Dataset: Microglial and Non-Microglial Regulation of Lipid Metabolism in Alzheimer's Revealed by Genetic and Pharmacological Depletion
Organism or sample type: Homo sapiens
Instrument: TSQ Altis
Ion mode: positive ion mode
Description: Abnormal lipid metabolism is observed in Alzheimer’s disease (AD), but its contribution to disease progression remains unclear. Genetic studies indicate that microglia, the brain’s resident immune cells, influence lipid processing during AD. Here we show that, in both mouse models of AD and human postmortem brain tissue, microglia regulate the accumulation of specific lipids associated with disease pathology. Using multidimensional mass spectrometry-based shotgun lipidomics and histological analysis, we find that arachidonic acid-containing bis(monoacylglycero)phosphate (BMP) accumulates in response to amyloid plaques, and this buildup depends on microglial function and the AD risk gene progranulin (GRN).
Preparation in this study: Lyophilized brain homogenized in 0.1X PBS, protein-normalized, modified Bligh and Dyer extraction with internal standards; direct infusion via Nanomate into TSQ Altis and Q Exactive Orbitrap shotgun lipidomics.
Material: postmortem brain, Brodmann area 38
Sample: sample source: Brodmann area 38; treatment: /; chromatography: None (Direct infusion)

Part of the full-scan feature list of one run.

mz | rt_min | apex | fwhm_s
595.7 | 0.16 | 1.3e6 | 6
574.7 | 0.16 | 5.5e5 | 5
499.3 | 0.19 | 1.5e6 | 5
478.2 | 0.19 | 1.4e6 | 3
396.2 | 0.19 | 1.2e6 | 3
574.0 | 0.19 | 5.5e5 | 6
336.1 | 0.20 | 1.7e6 | 3
513.2 | 0.20 | 1.3e6 | 3
514.1 | 0.20 | 8.5e5 | 4
483.9 | 0.21 | 2.5e5 | 7
423.2 | 0.23 | 3.0e6 | 5
422.2 | 0.23 | 1.9e6 | 4
585.0 | 0.23 | 1.5e6 | 7
585.7 | 0.23 | 1.3e6 | 10
491.2 | 0.23 | 1.0e6 | 3
586.8 | 0.23 | 8.5e5 | 6
374.2 | 0.23 | 8.0e5 | 3
290.1 | 0.25 | 1.1e6 | 5
571.5 | 0.25 | 1.0e6 | 14
575.1 | 0.25 | 9.5e5 | 11
441.2 | 0.27 | 2.3e6 | 3
391.2 | 0.27 | 1.5e6 | 3
556.2 | 0.27 | 9.0e5 | 18
465.2 | 0.28 | 6.5e6 | 3
464.3 | 0.28 | 3.5e6 | 3
432.2 | 0.29 | 1.3e6 | 3
556.9 | 0.29 | 6.4e5 | 12
597.4 | 0.31 | 4.9e6 | 4
398.2 | 0.31 | 1.2e6 | 3
494.3 | 0.33 | 1.6e6 | 4
390.2 | 0.33 | 9.1e5 | 4
593.1 | 0.35 | 1.7e6 | 10
330.2 | 0.35 | 1.2e6 | 3
555.3 | 0.35 | 1.1e6 | 19
588.4 | 0.36 | 1.4e6 | 4
444.2 | 0.36 | 1.3e6 | 3
401.2 | 0.37 | 1.2e6 | 3
416.2 | 0.37 | 1.2e6 | 6
378.1 | 0.37 | 8.4e5 | 3
409.2 | 0.39 | 2.0e6 | 19
